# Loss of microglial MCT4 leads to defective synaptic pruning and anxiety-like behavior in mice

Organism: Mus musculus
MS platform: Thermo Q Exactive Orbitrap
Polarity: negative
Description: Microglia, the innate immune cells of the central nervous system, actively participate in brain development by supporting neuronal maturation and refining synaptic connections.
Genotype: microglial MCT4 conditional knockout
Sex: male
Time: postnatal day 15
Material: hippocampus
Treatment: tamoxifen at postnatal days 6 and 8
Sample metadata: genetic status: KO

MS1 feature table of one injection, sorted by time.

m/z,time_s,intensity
558.844,49,2.3e4
408.875,49,2.0e4
544.828,49,1.9e4
380.919,49,1.9e4
116.977,49,1.8e4
492.873,49,1.8e4
392.880,49,1.7e4
452.901,49,1.4e4
271.081,49,1.0e4
280.944,50,7.5e4
364.905,50,5.1e4
296.918,50,5.1e4
294.924,50,4.8e4
362.890,50,4.7e4
131.081,50,4.3e4
294.903,50,4.1e4
282.903,50,3.4e4
462.883,50,3.3e4
310.898,50,3.1e4
380.880,50,3.1e4
378.864,50,2.6e4
196.946,50,2.5e4
460.867,50,2.3e4
528.855,50,2.3e4
334.916,50,2.1e4
378.885,50,2.1e4
448.867,50,2.0e4
314.980,50,1.7e4
430.877,50,1.7e4
612.815,50,1.5e4
160.967,50,1.4e4
256.947,50,1.4e4
514.839,50,1.3e4
366.903,50,1.1e4
278.043,50,1.0e4
237.988,50,1.0e4
280.887,50,5.6e4
266.929,50,4.0e4
198.941,50,2.7e4
350.890,50,2.5e4
446.851,50,2.0e4
218.992,50,2.0e4
364.848,50,2.0e4
280.908,50,1.7e4
404.841,50,1.2e4
434.851,50,1.1e4
232.965,50,1.1e4
257.065,50,1.1e4
264.913,51,8.5e4
348.874,51,4.5e4
168.951,51,3.8e4
332.901,51,3.5e4
252.913,51,2.6e4
219.014,51,2.5e4
318.885,51,2.5e4
236.918,51,2.4e4
196.925,51,2.1e4
320.880,51,2.1e4
350.833,51,1.9e4
268.887,51,1.8e4
416.862,51,1.7e4
289.067,51,1.7e4
304.906,51,1.7e4
236.939,51,1.6e4
212.090,51,1.6e4
336.874,51,1.5e4
146.951,51,1.5e4
322.838,51,1.5e4
418.820,51,1.4e4
282.885,51,1.3e4
264.028,51,1.3e4
266.911,51,1.2e4
218.022,51,1.2e4
316.926,51,1.1e4
350.873,51,9.2e3
320.900,51,8.2e3
191.994,51,7.0e3
350.854,51,6.4e3
222.902,51,7.5e4
266.872,51,7.4e4
160.948,51,7.3e4
234.923,51,7.1e4
206.928,51,4.9e4
192.957,51,4.5e4
334.859,51,4.2e4
304.848,51,4.1e4
238.876,51,3.8e4
214.048,51,3.5e4
306.864,51,3.1e4
182.909,51,3.1e4
198.074,51,3.1e4
290.890,51,2.8e4
180.930,51,2.7e4
288.874,51,2.4e4
228.064,51,2.4e4
184.925,51,2.3e4
152.977,51,2.1e4
123.979,51,2.0e4
102.961,51,1.9e4
268.870,51,1.8e4
282.866,51,1.7e4
212.920,51,1.7e4
142.997,51,1.5e4
320.822,51,1.5e4
300.964,51,1.5e4
220.944,51,1.5e4
266.892,51,1.3e4
218.949,51,1.3e4
388.810,51,1.3e4
390.825,51,1.3e4
374.851,51,1.2e4
302.911,51,1.2e4
187.119,51,1.1e4
207.998,51,1.1e4
372.835,51,1.1e4
274.916,51,1.1e4
402.846,51,1.0e4
271.998,51,1.0e4
224.901,51,9.8e3
300.859,51,9.4e3
318.864,51,8.6e3
102.955,51,8.6e3
125.009,51,8.0e3
267.963,51,7.1e3
228.915,51,6.8e3
236.861,52,5.7e4
216.897,52,2.0e4
184.001,52,1.9e4
276.853,52,1.7e4
230.913,52,1.5e4
252.896,52,1.4e4
238.859,52,1.4e4
190.954,52,1.1e4
223.972,52,1.1e4
286.948,52,9.5e3
205.035,52,8.6e3
216.928,52,8.6e3
168.017,52,6.9e3
256.890,52,5.9e3
312.925,52,5.5e3
178.941,52,6.6e4
166.935,52,3.1e4
208.118,52,2.9e4
204.912,52,2.2e4
260.879,52,1.9e4
198.904,52,1.7e4
255.987,52,1.3e4
222.885,52,1.2e4
202.912,52,9.6e3
198.961,52,8.0e3
251.989,52,7.5e3
342.825,52,7.3e3
145.013,52,7.2e3
320.842,52,6.7e3
270.849,52,6.3e3
358.799,52,6.3e3
180.939,52,6.2e3
152.044,52,6.2e3
218.886,52,5.6e3
220.887,53,6.5e4
222.134,53,4.7e4
150.946,53,2.8e4
270.003,53,1.9e4
72.968,53,1.9e4
200.923,53,1.7e4
188.902,53,1.5e4
384.995,53,1.1e4
232.892,53,1.0e4
254.874,53,9.5e3
268.899,53,9.0e3
222.871,53,8.7e3
118.956,53,8.4e3
139.974,53,8.3e3
232.902,53,7.8e3
174.917,53,7.1e3
310.910,53,6.4e3
244.905,53,6.3e3
282.915,53,6.3e3
208.985,53,6.2e3
257.982,53,6.2e3
162.967,53,6.7e4
100.984,53,4.3e4
178.933,53,2.5e4
164.956,53,2.4e4
194.102,53,2.3e4
134.924,53,1.4e4
172.928,53,1.3e4
138.940,53,1.3e4
303.083,53,1.3e4
214.939,53,1.2e4
153.066,53,1.2e4
95.984,53,9.5e3
254.863,53,8.6e3
242.922,53,8.1e3
282.857,53,5.6e3
194.936,54,1.9e4
182.930,54,1.4e4
173.015,54,7.4e3
272.933,54,7.2e3
169.985,54,5.5e3
154.883,54,5.5e3
154.011,54,4.4e3
184.946,55,7.1e3
201.135,55,5.7e3
238.888,55,1.3e4
306.076,55,1.2e4
228.906,55,8.1e3
76.002,55,7.3e3
296.894,55,5.6e3
172.916,56,1.6e4
216.918,56,6.7e3
200.911,56,1.1e4
143.045,56,1.0e4
369.021,56,8.9e3
171.005,56,6.5e3
175.043,56,5.5e3
99.027,56,5.1e3
96.971,56,4.8e3
160.891,57,2.8e4
156.894,57,2.2e4
290.944,57,1.2e4
210.913,57,1.2e4
155.045,57,1.0e4
229.011,57,9.4e3
141.029,57,9.0e3
214.927,57,7.3e3
194.876,57,7.1e3
202.003,57,5.8e3
126.018,57,5.7e3
134.915,57,4.7e3
128.045,57,4.6e3
338.066,57,4.6e3
112.998,57,4.0e3
206.904,57,4.0e3
305.029,57,3.5e4
133.013,57,3.5e4
335.061,57,2.6e4
351.034,57,2.5e4
72.992,57,2.5e4
187.108,57,1.3e4
268.070,57,1.3e4
323.029,57,1.1e4
362.050,57,1.0e4
345.023,57,9.7e3
349.076,57,9.0e3
150.030,57,7.5e3
244.938,57,7.3e3
177.040,57,6.3e3
289.055,58,3.7e4
365.050,58,2.2e4
226.996,58,1.8e4
161.893,58,1.5e4
115.002,58,1.0e4
138.979,58,8.3e3
136.033,58,7.0e3
363.034,58,5.0e3
356.103,58,5.0e3
201.112,58,4.7e3
217.012,58,4.0e3
282.084,58,5.1e4
227.067,58,2.7e4
123.019,58,1.2e4
138.029,58,1.1e4
342.087,58,1.0e4
115.013,58,1.0e4
348.043,58,9.2e3
168.042,58,9.0e3
136.961,58,8.8e3
118.950,58,8.3e3
226.927,58,8.2e3
163.061,58,8.0e3
111.055,58,6.9e3
96.965,58,5.3e3
96.055,58,5.1e3
196.935,58,4.3e3
170.056,58,4.3e3
84.007,59,3.9e4
96.008,59,2.1e4
103.002,59,1.1e4
88.986,59,1.1e4
65.997,59,1.0e4
104.024,59,8.3e3
66.008,59,8.2e3
98.972,59,5.5e3
94.039,59,4.6e3
80.000,59,4.4e3
140.034,59,4.2e3
114.018,59,2.0e4
213.907,59,6.1e3
98.042,59,5.7e3
175.061,59,5.5e3
181.008,59,4.3e3
134.046,60,5.4e4
136.050,60,3.7e4
125.034,60,3.5e4
159.893,60,2.8e4
157.061,60,8.3e3
94.982,60,5.7e3
108.936,60,4.8e3
187.097,60,4.5e3
134.958,60,4.4e3
190.930,60,4.3e3
151.050,60,9.6e3
116.024,60,4.7e3
96.971,60,3.9e3
121.039,61,3.5e4
119.024,61,9.0e3
383.114,61,8.7e3
212.910,61,6.9e3
154.974,61,6.0e3
215.009,61,5.2e3
155.106,61,3.9e3
108.019,61,3.0e4
98.034,61,1.7e4
93.008,61,1.3e4
110.023,61,9.7e3
166.061,61,9.0e3
121.050,61,7.4e3
127.013,61,6.9e3
146.035,61,6.5e3
161.045,61,5.2e3
116.931,61,4.9e3
140.045,62,1.7e4
105.044,62,1.6e4
107.035,62,1.2e4
126.029,62,1.1e4
110.043,62,7.7e3
154.011,63,3.7e3
96.959,63,7.0e4
164.894,63,1.5e4
150.066,63,1.2e4
169.061,63,1.2e4
192.910,63,9.6e3
96.019,63,8.6e3
145.051,63,6.4e3
230.904,63,6.2e3
149.046,63,5.9e3
172.957,64,9.1e4
92.024,64,7.8e4
91.029,64,7.3e4
134.972,64,4.7e4
107.024,64,4.5e4
118.925,64,3.7e4
134.035,64,2.5e4
195.905,64,2.3e4
148.050,64,2.1e4
132.055,64,1.6e4
139.050,64,1.5e4
152.045,64,1.4e4
112.039,64,1.1e4
84.019,64,1.1e4
240.943,64,1.1e4
164.045,64,8.6e3
81.044,64,7.4e3
135.019,64,6.9e3
241.059,64,5.8e3
241.082,64,5.8e3
122.966,64,5.3e3
153.029,64,5.1e3
175.963,64,4.7e3
154.904,64,4.6e3
157.050,64,4.5e3
120.922,64,4.3e3
185.081,64,4.0e3
365.135,64,2.6e4
137.890,64,5.7e3
199.892,64,5.7e3
156.065,64,5.3e3
192.948,64,5.1e3
276.955,64,4.9e3
213.185,64,4.3e3
122.958,64,4.3e3
338.066,64,4.3e3
142.061,64,4.0e3
276.919,64,3.7e3
309.905,64,3.7e3
124.050,65,3.7e4
152.926,65,1.6e4
173.956,65,1.1e4
229.998,65,6.5e3
299.098,65,4.9e3
244.982,65,4.4e3
288.948,65,3.6e3
225.061,65,3.2e3
122.034,65,4.6e4
76.968,65,4.1e4
110.034,65,3.2e4
158.892,65,1.7e4
130.040,65,1.6e4
96.975,65,1.5e4
180.921,65,1.2e4
138.066,65,1.0e4
132.899,65,7.2e3
178.061,65,7.2e3
116.923,65,6.5e3
214.896,65,6.5e3
131.035,65,5.9e3
178.984,65,5.0e3
98.954,65,4.9e3
173.015,65,4.6e3
